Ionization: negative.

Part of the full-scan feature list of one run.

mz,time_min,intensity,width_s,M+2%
210.825,15.37,2.1e1,6,-
214.860,15.37,1.4e1,4,-
741.456,15.37,1.4e1,5,-
457.321,15.38,3.6e1,9,-
310.753,15.38,1.6e1,4,-
190.860,15.39,1.2e1,8,-
989.376,15.39,5.1e0,5,-
274.793,15.40,2.9e1,4,-
263.175,15.40,1.3e1,5,-
167.871,15.40,8.1e0,5,-
185.859,15.40,7.1e0,3,-
458.324,15.41,1.6e1,3,-
201.859,15.42,2.4e1,11,-
407.264,15.42,1.7e1,6,-
585.366,15.45,2.2e1,6,-
123.908,15.45,1.3e1,8,-
183.860,15.46,1.1e1,3,-
1001.307,15.46,9.4e0,4,-
471.351,15.46,8.1e0,5,-
713.501,15.47,1.1e1,4,-
308.747,15.48,3.1e1,3,-
283.786,15.48,1.2e1,3,-
695.515,15.48,8.2e0,5,-
485.290,15.48,3.2e1,4,-
627.455,15.49,2.4e1,6,-
713.185,15.49,2.3e1,7,-
197.861,15.50,1.7e1,8,-
505.203,15.50,1.1e1,7,-
406.279,15.51,3.3e1,5,-
113.925,15.51,3.1e1,5,-
101.932,15.51,3.0e1,4,-
145.932,15.51,1.1e1,5,-
691.540,15.51,1.1e1,4,-
214.872,15.51,9.7e0,3,-
201.859,15.52,3.2e1,10,-
174.868,15.52,2.6e1,15,-
210.825,15.52,1.8e1,5,-
457.317,15.52,1.6e1,9,-
713.185,15.53,2.3e1,7,-
126.932,15.53,1.1e1,3,-
741.479,15.53,1.6e1,7,-
172.872,15.53,1.2e1,3,-
189.860,15.53,1.1e1,4,-
290.785,15.55,2.3e1,7,-
805.616,15.55,1.5e1,5,-
451.333,15.56,1.5e1,5,-
683.497,15.57,2.0e1,7,-
141.927,15.57,1.4e1,5,-
711.503,15.57,1.1e1,3,-
709.493,15.58,2.1e1,3,-
708.481,15.58,1.4e1,4,-
276.792,15.58,2.4e1,5,-
699.498,15.58,1.5e1,4,-
627.447,15.59,2.8e1,5,-
308.755,15.59,2.5e1,3,-
925.237,15.60,2.2e1,12,-
118.930,15.61,2.9e1,5,-
272.796,15.61,2.1e1,5,-
184.871,15.62,2.2e1,7,-
297.792,15.63,1.4e1,3,-
743.526,15.64,1.1e1,4,-
135.896,15.65,1.2e1,7,-
184.864,15.66,2.4e1,6,-
714.192,15.66,1.4e1,4,-
599.418,15.66,1.0e1,4,-
102.936,15.67,1.6e1,6,-
274.787,15.68,2.7e1,6,-
925.249,15.68,2.2e1,6,-
208.824,15.68,2.1e1,9,-
174.871,15.69,2.5e1,5,-
201.863,15.69,2.4e1,5,-
218.834,15.69,2.3e1,4,-
407.266,15.69,1.7e1,7,-
494.109,15.69,1.4e1,5,-
197.865,15.71,1.7e1,4,-
714.175,15.72,1.2e1,4,-
183.864,15.74,1.3e1,4,-
176.864,15.75,1.0e1,3,-
492.117,15.76,1.3e1,4,-
486.295,15.76,1.0e1,5,-
232.828,15.76,7.4e0,3,-
509.326,15.78,1.4e1,7,-
805.631,15.78,1.2e1,4,-
135.900,15.79,1.5e1,5,-
707.466,15.80,2.1e1,4,-
374.716,15.80,1.3e1,5,-
263.168,15.80,2.0e1,6,-
476.186,15.80,1.1e1,4,-
201.860,15.81,3.3e1,10,-
184.862,15.81,2.1e1,3,-
190.857,15.81,1.3e1,5,-
710.567,15.81,1.1e1,5,-
925.256,15.82,1.9e1,5,-
283.783,15.82,1.3e1,10,-
613.400,15.83,3.2e1,4,-
713.189,15.83,2.8e1,8,-
509.342,15.83,1.0e1,6,-
160.848,15.84,1.1e1,5,-
421.228,15.84,9.5e0,8,-
467.327,15.85,2.3e1,4,-
